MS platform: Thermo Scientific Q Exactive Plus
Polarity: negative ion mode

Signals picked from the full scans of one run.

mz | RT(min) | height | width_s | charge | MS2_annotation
500.919 | 0.65 | 2.5e6 | 4 | - |
501.921 | 0.65 | 1.6e6 | 4 | - |
502.917 | 0.65 | 1.5e6 | 4 | 1 |
289.949 | 0.65 | 1.4e6 | 5 | 1 |
158.978 | 0.66 | 4.5e7 | 6 | 1 |
386.939 | 0.66 | 9.3e6 | 5 | 1 |
272.959 | 0.68 | 5.3e7 | 4 | 1 |
174.956 | 0.68 | 5.0e7 | 5 | 1 |
288.936 | 0.68 | 4.7e7 | 3 | 1 |
402.916 | 0.68 | 2.4e7 | 4 | 1 |
418.894 | 0.68 | 1.9e7 | 3 | 1 |
304.914 | 0.68 | 1.7e7 | 3 | 1 |
532.874 | 0.68 | 1.0e7 | 3 | 1 |
516.897 | 0.68 | 7.0e6 | 4 | 1 |
548.852 | 0.68 | 6.4e6 | 3 | 1 |
159.979 | 0.68 | 5.2e6 | 4 | 1 |
434.872 | 0.68 | 4.9e6 | 3 | - |
114.988 | 0.68 | 4.0e6 | 3 | 1 |
130.984 | 0.68 | 3.9e6 | 4 | 1 |
146.961 | 0.68 | 2.9e6 | 5 | - |
662.832 | 0.68 | 2.3e6 | 2 | 1 |
244.964 | 0.68 | 1.9e6 | 4 | 1 |
646.855 | 0.68 | 1.5e6 | 3 | - |
776.835 | 0.68 | 1.5e6 | 2 | 1 |
792.813 | 0.68 | 1.5e6 | 2 | 1 |
678.810 | 0.68 | 1.4e6 | 3 | - |
178.949 | 0.68 | 1.2e6 | 4 | - |
647.855 | 0.68 | 1.2e6 | 2 | - |
618.860 | 0.68 | 1.2e6 | 3 | 1 |
504.880 | 0.68 | 1.1e6 | 2 | 1 |
276.954 | 0.68 | 9.6e5 | 4 | - |
648.853 | 0.68 | 9.5e5 | 3 | 1 |
292.929 | 0.68 | 9.5e5 | 4 | 1 |
259.078 | 0.70 | 1.8e7 | 2 | - |
275.056 | 0.70 | 9.7e6 | 4 | - |
373.059 | 0.70 | 7.0e6 | 4 | - |
245.063 | 0.70 | 2.3e6 | 2 | - |
503.017 | 0.70 | 1.9e6 | 2 | - |
518.994 | 0.70 | 1.2e6 | 2 | - |
307.151 | 0.71 | 3.8e7 | 3 | 1 | C12H23N2O7-
213.086 | 0.71 | 7.7e6 | 2 | - |
96.960 | 0.71 | 5.5e6 | 3 | - |
343.041 | 0.71 | 1.8e6 | 2 | - |
146.102 | 0.71 | 1.1e6 | 2 | - |
226.966 | 0.73 | 1.6e6 | 3 | - |
173.104 | 0.73 | 1.1e6 | 3 | - |
128.960 | 0.74 | 3.4e7 | 3 | - |
112.986 | 0.74 | 2.3e7 | 3 | - |
203.104 | 0.74 | 1.1e6 | 5 | - |
231.059 | 0.75 | 1.3e6 | 2 | - |
132.030 | 0.77 | 1.5e8 | 3 | 1 | C4H6NO4-
145.062 | 0.77 | 2.9e7 | 2 | 1 |
88.040 | 0.77 | 1.4e7 | 3 | 1 |
131.046 | 0.77 | 4.6e6 | 3 | - |
284.099 | 0.77 | 2.3e6 | 4 | - |
115.004 | 0.77 | 1.9e6 | 3 | - |
127.051 | 0.77 | 1.3e6 | 2 | - |
114.020 | 0.77 | 1.3e6 | 2 | - |
174.088 | 0.78 | 3.6e7 | 3 | - |
131.083 | 0.78 | 2.4e7 | 3 | 1 |
128.035 | 0.78 | 2.1e7 | 3 | 1 |
102.056 | 0.78 | 2.0e7 | 3 | - |
147.049 | 0.78 | 1.5e7 | 3 | 1 |
124.007 | 0.78 | 6.4e6 | 3 | - |
210.065 | 0.78 | 5.7e6 | 2 | - |
331.055 | 0.78 | 4.4e6 | 2 | - |
155.002 | 0.78 | 4.0e6 | 2 | - |
286.060 | 0.78 | 3.7e6 | 3 | - | C8H16NO8S-
219.978 | 0.78 | 3.5e6 | 2 | - |
321.141 | 0.78 | 2.5e6 | 2 | - |
204.004 | 0.78 | 2.3e6 | 2 | - |
212.062 | 0.78 | 2.0e6 | 2 | - |
146.040 | 0.78 | 1.5e6 | 3 | - |
359.097 | 0.78 | 1.4e6 | 2 | - |
221.976 | 0.78 | 1.2e6 | 2 | - |
259.013 | 0.78 | 1.2e6 | 4 | - |
146.051 | 0.78 | 1.1e6 | 2 | - |
175.072 | 0.78 | 1.0e6 | 4 | - |
215.033 | 0.79 | 9.4e7 | 3 | 1 |
225.062 | 0.79 | 1.7e7 | 4 | 1 |
379.101 | 0.79 | 1.0e7 | 3 | 1 |
377.085 | 0.79 | 5.6e6 | 3 | - |
541.154 | 0.79 | 5.4e6 | 3 | 1 |
490.178 | 0.79 | 4.4e6 | 3 | - |
326.109 | 0.79 | 4.3e6 | 3 | - |
488.162 | 0.79 | 3.4e6 | 3 | - |
703.208 | 0.79 | 2.9e6 | 4 | 1 |
245.043 | 0.79 | 2.7e6 | 3 | - |
203.067 | 0.79 | 2.5e6 | 5 | - |
110.985 | 0.79 | 2.2e6 | 3 | - |
182.997 | 0.79 | 2.0e6 | 3 | - |
652.230 | 0.79 | 1.8e6 | 4 | - |
233.078 | 0.79 | 1.8e6 | 4 | - |
865.310 | 0.79 | 1.6e6 | 4 | 1 |
354.152 | 0.79 | 1.6e6 | 3 | - |
197.012 | 0.79 | 1.5e6 | 3 | - |
379.083 | 0.79 | 1.5e6 | 4 | - |
274.105 | 0.79 | 1.4e6 | 4 | - |
476.162 | 0.79 | 1.3e6 | 3 | - |
155.046 | 0.79 | 1.3e6 | 2 | - |
814.307 | 0.79 | 1.2e6 | 3 | - |
143.035 | 0.79 | 1.1e6 | 7 | - |
474.146 | 0.79 | 1.1e6 | 4 | - |
234.026 | 0.79 | 1.0e6 | 2 | - |
139.007 | 0.80 | 2.9e7 | 2 | 1 |
179.056 | 0.80 | 2.0e7 | 5 | 1 |
165.040 | 0.80 | 1.6e7 | 3 | - | C5H9O6-
195.051 | 0.80 | 1.0e7 | 4 | 1 | C6H12O7 [M-H]-
343.995 | 0.80 | 1.0e7 | 3 | 1 |
193.035 | 0.80 | 9.7e6 | 3 | 1 |
308.099 | 0.80 | 6.9e6 | 3 | 1 | C11H18NO9-
185.022 | 0.80 | 3.8e6 | 3 | - | C4H10O6P-
173.057 | 0.80 | 3.6e6 | 2 | - |
291.083 | 0.80 | 3.5e6 | 3 | - |
387.114 | 0.80 | 3.1e6 | 4 | 1 |
96.960 | 0.80 | 3.0e6 | 15 | - |
551.183 | 0.80 | 2.6e6 | 4 | 1 |
389.130 | 0.80 | 2.5e6 | 5 | 1 |
539.138 | 0.80 | 2.3e6 | 4 | 1 |
713.235 | 0.80 | 2.2e6 | 4 | 1 |
113.024 | 0.80 | 1.8e6 | 5 | - |
247.094 | 0.80 | 1.7e6 | 3 | - |
505.177 | 0.80 | 1.6e6 | 4 | - |
170.997 | 0.80 | 1.5e6 | 2 | - |
227.023 | 0.80 | 1.5e6 | 3 | - |
650.215 | 0.80 | 1.4e6 | 3 | - |
303.039 | 0.80 | 1.2e6 | 3 | - |
462.092 | 0.80 | 1.2e6 | 2 | - |
701.191 | 0.80 | 1.1e6 | 5 | 1 |
88.988 | 0.80 | 9.9e5 | 4 | - |
223.046 | 0.80 | 9.3e5 | 4 | - |
325.125 | 0.80 | 9.1e5 | 4 | - |
308.135 | 0.80 | 9.1e5 | 3 | - |
289.070 | 0.82 | 1.4e7 | 3 | 1 |
256.059 | 0.82 | 1.2e7 | 3 | - |
316.088 | 0.82 | 8.2e6 | 2 | - |
152.986 | 0.82 | 4.6e6 | 2 | - |
549.167 | 0.82 | 4.0e6 | 3 | 1 |
258.056 | 0.82 | 3.6e6 | 3 | 1 |
400.146 | 0.82 | 3.3e6 | 3 | - |
187.109 | 0.82 | 2.3e6 | 4 | - |
711.220 | 0.82 | 2.1e6 | 4 | 1 |
367.136 | 0.82 | 1.9e6 | 3 | - |
209.067 | 0.82 | 1.8e6 | 4 | - |
667.230 | 0.82 | 1.7e6 | 4 | 1 |
341.109 | 0.82 | 1.7e6 | 6 | 1 |
339.141 | 0.82 | 1.5e6 | 3 | - |
829.306 | 0.82 | 1.5e6 | 5 | 1 |
503.162 | 0.82 | 1.3e6 | 4 | - |
386.130 | 0.82 | 1.2e6 | 5 | - |
875.339 | 0.82 | 1.2e6 | 4 | 1 |
237.062 | 0.82 | 1.1e6 | 5 | - |
991.374 | 0.82 | 9.6e5 | 4 | 1 |
357.104 | 0.82 | 9.5e5 | 5 | - |
665.214 | 0.82 | 9.4e5 | 4 | 1 |
351.057 | 0.82 | 9.1e5 | 3 | - |
299.098 | 0.83 | 1.9e7 | 3 | 1 | C10H19O10-
253.093 | 0.83 | 1.4e7 | 3 | 1 | C9H17O8-
177.040 | 0.83 | 1.0e7 | 4 | 1 |
149.045 | 0.83 | 8.4e6 | 3 | 1 |
191.056 | 0.83 | 5.9e6 | 3 | 1 | C7H11O6-
266.088 | 0.83 | 4.6e6 | 3 | 1 | C9H16NO8-
349.162 | 0.83 | 3.9e6 | 3 | - | C14H25N2O8-
461.151 | 0.83 | 3.8e6 | 4 | 1 | C16H29O15-
173.093 | 0.83 | 3.0e6 | 3 | - |
220.083 | 0.83 | 2.3e6 | 3 | - |
451.122 | 0.83 | 2.3e6 | 4 | - |
415.146 | 0.83 | 1.7e6 | 4 | - |
386.094 | 0.83 | 1.7e6 | 3 | - |
470.151 | 0.83 | 1.5e6 | 4 | 1 |
217.083 | 0.83 | 1.5e6 | 4 | - |
398.130 | 0.83 | 1.4e6 | 5 | - |
431.140 | 0.83 | 1.3e6 | 2 | - |
144.067 | 0.83 | 1.0e6 | 4 | - |
133.014 | 0.84 | 1.3e8 | 2 | - | C4H5O5-
163.061 | 0.84 | 2.0e7 | 3 | 1 | C6H11O5-
369.104 | 0.84 | 1.9e7 | 4 | 1 | C13H21O12-
111.020 | 0.84 | 1.6e7 | 3 | - |
207.051 | 0.84 | 1.1e7 | 4 | 1 | C7H11O7-
115.004 | 0.84 | 8.8e6 | 2 | - |
135.031 | 0.84 | 6.0e6 | 4 | 1 |
191.020 | 0.84 | 4.5e6 | 3 | - |
240.055 | 0.84 | 3.3e6 | 3 | 1 |
139.051 | 0.84 | 3.2e6 | 2 | - |
359.075 | 0.84 | 3.1e6 | 5 | 1 |
323.098 | 0.84 | 2.9e6 | 4 | 1 |
531.156 | 0.84 | 2.8e6 | 4 | 1 |
371.119 | 0.84 | 2.3e6 | 4 | - |
119.035 | 0.84 | 2.3e6 | 7 | - |
251.077 | 0.84 | 2.3e6 | 8 | - | C9H15O8-
353.073 | 0.84 | 2.2e6 | 2 | - |
174.041 | 0.84 | 2.2e6 | 2 | - |
261.145 | 0.84 | 2.1e6 | 2 | - |
693.209 | 0.84 | 2.1e6 | 3 | 1 |
172.062 | 0.84 | 2.1e6 | 7 | - |
234.062 | 0.84 | 2.0e6 | 2 | - |
515.125 | 0.84 | 2.0e6 | 3 | - |
238.072 | 0.84 | 2.0e6 | 3 | - |
166.018 | 0.84 | 1.9e6 | 2 | - |
355.088 | 0.84 | 1.7e6 | 5 | - |
